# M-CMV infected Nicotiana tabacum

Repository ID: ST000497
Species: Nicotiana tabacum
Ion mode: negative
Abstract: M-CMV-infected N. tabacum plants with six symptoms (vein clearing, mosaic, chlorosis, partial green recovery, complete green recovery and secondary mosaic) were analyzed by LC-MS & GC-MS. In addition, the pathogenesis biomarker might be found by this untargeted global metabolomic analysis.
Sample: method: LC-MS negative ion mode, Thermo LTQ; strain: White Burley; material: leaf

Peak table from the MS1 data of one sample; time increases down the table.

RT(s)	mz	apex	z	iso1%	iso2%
339	445.5	1.7e5	-	-	-
339	346.4	1.1e5	-	-	-
339	884.2	5.3e4	-	-	-
339	349.0	4.8e4	1	25	-
339	759.7	4.2e4	-	-	-
339	404.5	3.4e4	-	-	-
339	717.7	3.1e4	1	52	-
339	269.4	2.4e4	-	-	-
339	645.8	2.3e4	-	-	-
339	660.8	1.9e4	-	-	-
339	774.6	9.0e3	-	-	-
339	863.2	8.6e3	-	-	-
339	406.6	1.3e4	-	-	-
340	219.2	9.8e4	1	18	2
340	254.7	1.1e4	-	-	-
340	302.6	1.1e4	-	-	-
340	299.5	7.4e3	-	-	-
340	398.0	5.4e4	1	34	-
341	336.5	1.6e5	1	25	5
341	411.9	1.1e5	1	21	3
341	379.9	2.1e4	1	35	-
341	379.4	9.5e3	-	-	-
341	348.5	7.6e3	-	-	-
341	397.2	1.4e4	-	-	-
341	761.7	1.2e4	-	-	-
341	677.4	1.1e4	-	-	-
341	869.6	1.1e4	-	-	-
341	738.6	6.7e3	1	49	-
341	392.3	6.3e3	-	-	-
341	680.9	6.0e3	1	63	-
341	269.4	2.7e4	1	19	-
341	410.8	1.8e4	-	-	-
341	329.4	8.1e3	-	-	-
342	937.6	3.1e4	1	69	-
342	661.8	9.5e3	-	-	-
342	831.7	3.0e4	-	-	-
342	355.1	9.0e3	-	-	-
343	773.3	6.0e4	1	51	17
343	659.7	1.7e4	-	-	-
343	886.3	1.7e4	-	-	-
343	719.7	9.4e3	1	48	-
343	367.5	9.3e3	-	-	-
343	790.7	1.3e4	-	-	-
343	662.7	9.0e3	-	-	-
343	106.2	8.6e3	-	-	-
344	772.7	1.7e4	-	-	-
344	939.6	1.3e4	-	-	-
344	373.6	7.8e3	-	-	-
344	499.6	7.7e3	-	-	-
344	710.7	6.4e3	-	-	-
344	667.3	7.1e3	-	-	-
345	653.4	1.4e4	1	36	-
345	936.9	8.6e3	-	-	-
345	889.2	6.0e3	-	-	-
345	172.4	6.8e3	-	-	-
345	869.7	6.7e3	-	-	-
346	667.5	8.8e3	-	-	-
347	763.8	7.6e3	-	-	-
347	836.4	7.5e3	1	66	15
347	940.6	6.6e3	-	-	-
347	936.4	6.5e3	-	-	-
347	318.7	2.2e6	1	18	2
347	317.8	7.4e5	-	-	-
347	637.6	1.1e5	1	31	-
347	316.7	7.9e4	-	-	-
347	839.6	5.0e4	1	49	21
347	636.7	4.7e4	-	-	-
347	635.9	2.1e4	-	-	-
347	873.1	1.2e4	-	-	-
347	764.6	8.4e3	1	56	-
347	649.8	8.3e3	-	-	-
347	364.4	8.0e3	1	17	-
347	650.7	7.7e3	1	49	-
347	663.6	7.5e3	-	-	-
347	878.0	7.5e3	1	64	-
347	678.7	6.4e3	-	-	-
348	339.4	6.9e3	1	36	-
349	314.2	2.4e4	-	-	-
349	185.1	1.7e4	-	-	-
349	653.4	1.1e4	-	-	-
349	654.5	7.9e3	1	68	-
349	316.3	1.3e4	-	-	-
350	283.4	1.0e6	1	21	2
350	887.2	2.3e4	-	-	-
350	833.7	2.2e4	1	48	-
350	629.2	7.5e3	-	-	-
350	883.6	6.5e3	-	-	-
350	889.9	6.1e3	-	-	-
350	641.1	2.2e4	1	54	15
350	709.5	6.0e3	-	-	-
351	873.6	2.8e4	1	84	-
351	385.0	1.9e4	1	19	12
351	859.5	1.7e4	-	-	-
351	428.4	1.6e4	-	-	-
351	417.5	1.1e4	-	-	-
351	621.8	1.0e4	-	-	-
351	311.5	9.4e3	-	-	-
351	885.0	6.7e3	-	-	-
351	888.2	1.2e4	-	-	-
351	703.2	9.5e3	1	44	29
351	917.3	8.4e3	1	51	29
351	448.6	7.1e3	-	-	-
351	713.7	6.6e3	-	-	-
351	400.9	8.2e5	1	20	-
351	357.0	5.1e5	1	22	4
351	403.5	1.0e5	-	-	-
351	135.0	6.2e4	1	7	-
351	715.2	4.7e4	1	40	-
351	91.0	4.4e4	-	-	-
351	429.0	3.0e4	1	27	16
351	398.7	1.7e4	-	-	-
351	418.6	1.5e4	1	35	-
351	432.7	1.3e4	1	46	-
351	375.2	9.0e3	1	24	16
351	789.1	6.5e3	-	-	-
351	802.8	6.1e3	1	60	-
351	845.4	6.1e3	-	-	-
352	399.2	3.9e4	-	-	-
352	356.3	5.4e4	-	-	-
352	668.6	7.3e3	-	-	-
352	664.9	6.6e3	-	-	-
353	393.0	6.2e3	-	-	-
353	106.8	1.9e4	-	-	-
353	886.2	1.9e4	-	-	-
353	637.2	9.9e3	-	-	-
355	859.1	9.5e3	-	-	-
355	791.7	6.6e3	-	-	-
355	821.7	9.7e3	-	-	-
356	480.4	1.5e5	1	33	5
356	186.1	2.7e4	-	-	-
356	543.0	1.7e4	1	21	-
356	541.1	7.5e3	-	-	-
356	872.4	1.2e4	-	-	-
356	885.3	7.6e3	-	-	-
356	166.1	7.5e3	-	-	-
357	173.0	2.8e4	-	-	-
357	372.8	7.6e3	-	-	-
357	637.5	6.8e3	-	-	-
357	819.7	1.1e4	1	55	-
357	662.9	1.1e4	-	-	-
357	396.6	6.9e3	-	-	-
358	94.9	1.4e4	-	-	-
358	819.1	6.9e3	-	-	-
358	871.6	6.6e3	-	-	-
360	620.7	2.2e4	-	-	-
361	396.9	1.3e4	-	-	-
361	352.8	9.0e3	-	-	-
361	747.4	9.0e3	1	41	23
361	184.1	1.4e4	-	-	-
363	907.3	3.0e4	1	56	24
363	562.7	9.1e3	-	-	-
363	930.6	6.3e3	-	-	-
363	357.2	9.1e3	-	-	-
364	745.5	1.1e4	-	-	-
365	507.0	6.5e3	-	-	-
366	619.8	1.2e4	-	-	-
366	106.2	7.2e3	-	-	-
367	372.5	7.3e3	-	-	-
368	373.0	4.0e4	-	-	-
368	618.7	2.3e4	-	-	-
368	561.6	2.3e4	-	-	-
368	667.6	6.5e3	-	-	-
368	329.1	2.6e4	1	28	-
368	837.6	2.5e4	1	41	21
368	592.7	8.0e3	-	-	-
368	506.6	7.2e3	-	-	-
369	559.6	9.7e4	-	-	-
369	409.5	6.0e3	1	43	-
369	861.2	4.5e4	-	-	-
369	459.5	1.6e4	-	-	-
369	644.7	1.6e4	-	-	-
370	517.6	1.1e5	1	50	22
370	606.7	7.4e3	1	46	-
370	560.6	4.9e4	-	-	-
370	311.5	1.9e4	1	18	-
370	406.8	1.1e4	-	-	-
371	860.2	1.1e5	-	-	-
371	862.2	1.7e4	-	-	-
371	520.6	7.8e3	-	-	-
372	832.7	2.5e4	-	-	-
372	505.8	6.2e3	-	-	-
373	845.7	1.8e4	-	-	-
373	373.9	5.9e4	1	21	3
373	372.1	5.2e4	-	-	-
373	328.5	4.4e4	-	-	-
373	847.3	3.8e4	-	-	-
373	859.4	2.4e4	-	-	-
374	372.9	3.2e5	1	17	4
374	329.1	2.0e5	1	19	-
374	255.3	1.2e5	1	16	3
374	135.0	3.4e4	-	-	-
374	91.0	2.7e4	-	-	-
374	92.3	1.2e4	-	-	-
374	846.3	6.9e4	-	-	-
374	848.4	1.5e4	-	-	-
375	741.6	1.2e5	1	41	11
375	693.5	1.1e4	1	48	21
376	144.9	4.2e4	-	-	-
379	228.8	6.2e3	1	13	-
393	122.1	7.9e3	-	-	-
